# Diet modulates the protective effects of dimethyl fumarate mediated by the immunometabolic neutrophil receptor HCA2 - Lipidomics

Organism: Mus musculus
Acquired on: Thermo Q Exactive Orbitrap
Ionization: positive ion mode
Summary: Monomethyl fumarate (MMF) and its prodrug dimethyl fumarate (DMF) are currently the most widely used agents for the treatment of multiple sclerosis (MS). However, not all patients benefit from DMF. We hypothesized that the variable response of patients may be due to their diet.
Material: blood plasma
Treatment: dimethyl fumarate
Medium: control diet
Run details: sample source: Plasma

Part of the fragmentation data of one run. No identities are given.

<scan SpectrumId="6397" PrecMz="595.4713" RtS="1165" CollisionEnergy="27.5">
<mz>67.0544 79.0543 81.0704 91.9500 93.0703 95.0859 105.0703 121.1017 135.1176 595.4739</mz>
<I>68 58 64 97 100 86 46 47 64 68</I>
</scan>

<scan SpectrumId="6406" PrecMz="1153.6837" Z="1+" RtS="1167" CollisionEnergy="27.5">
<mz>90.9769 91.9493 140.0607 158.9647 226.9529 287.3254 394.3038 412.1657 493.2805 949.7265</mz>
<I>100 41 10 92 33 10 10 10 11 19</I>
</scan>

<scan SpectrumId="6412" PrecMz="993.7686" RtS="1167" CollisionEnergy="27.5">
<mz>79.0548 81.0701 91.0547 91.9491 91.9548 93.0705 95.0857 131.0862 356.6654 649.5187</mz>
<I>57 52 90 100 100 67 52 91 59 58</I>
</scan>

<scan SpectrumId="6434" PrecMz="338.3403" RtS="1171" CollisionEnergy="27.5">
<mz>69.0703 73.9433 81.0704 85.1016 91.9517 97.1017 102.1116 122.1556 244.8312 338.3423</mz>
<I>61 33 37 38 51 37 32 38 41 100</I>
</scan>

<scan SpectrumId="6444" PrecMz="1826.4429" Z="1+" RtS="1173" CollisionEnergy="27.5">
<mz>619.4781 645.4857 647.5026 648.4993 667.4793 899.7169 900.7140 949.7295 950.7297 975.7411</mz>
<I>8 20 10 7 10 64 32 100 62 10</I>
</scan>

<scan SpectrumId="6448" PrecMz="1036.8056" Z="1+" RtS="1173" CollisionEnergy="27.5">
<mz>83.1050 91.9503 654.4176 719.6575</mz>
<I>22 100 37 25</I>
</scan>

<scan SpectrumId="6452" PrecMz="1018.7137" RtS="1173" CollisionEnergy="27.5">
<mz>76.1114 91.9527 391.3134 917.5883 950.7297</mz>
<I>17 79 17 19 100</I>
</scan>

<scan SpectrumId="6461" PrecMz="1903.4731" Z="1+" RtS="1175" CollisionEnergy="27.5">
<mz>645.4857 671.5048 672.5120 925.7356 926.7396 949.7357 950.7341 975.7466 999.7409 1000.7418</mz>
<I>34 69 23 42 34 57 27 74 100 47</I>
</scan>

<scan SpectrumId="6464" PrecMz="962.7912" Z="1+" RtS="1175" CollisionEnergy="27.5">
<mz>91.9520 93.1871 215.7334 326.5029 388.6756 389.1649</mz>
<I>100 20 20 22 22 23</I>
</scan>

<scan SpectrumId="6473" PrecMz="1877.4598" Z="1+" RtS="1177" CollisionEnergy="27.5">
<mz>645.4940 949.7307 950.7377 973.7406 999.7524 1023.9397 1117.0710 1283.2272 1496.7051 1521.8348</mz>
<I>41 52 36 100 40 33 38 48 42 43</I>
</scan>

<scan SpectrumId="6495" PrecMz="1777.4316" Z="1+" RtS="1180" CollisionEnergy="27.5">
<mz>320.6358 367.7177 645.4914 873.7003 899.7192 900.7141 925.7319 926.7397 975.7411 976.7526</mz>
<I>23 26 41 88 53 36 100 46 52 45</I>
</scan>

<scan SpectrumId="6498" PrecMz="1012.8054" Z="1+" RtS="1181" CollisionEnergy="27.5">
<mz>70.9808 91.9527 136.8698 164.2010 522.2893 635.1735 682.1660 857.0859</mz>
<I>18 100 17 18 21 20 20 24</I>
</scan>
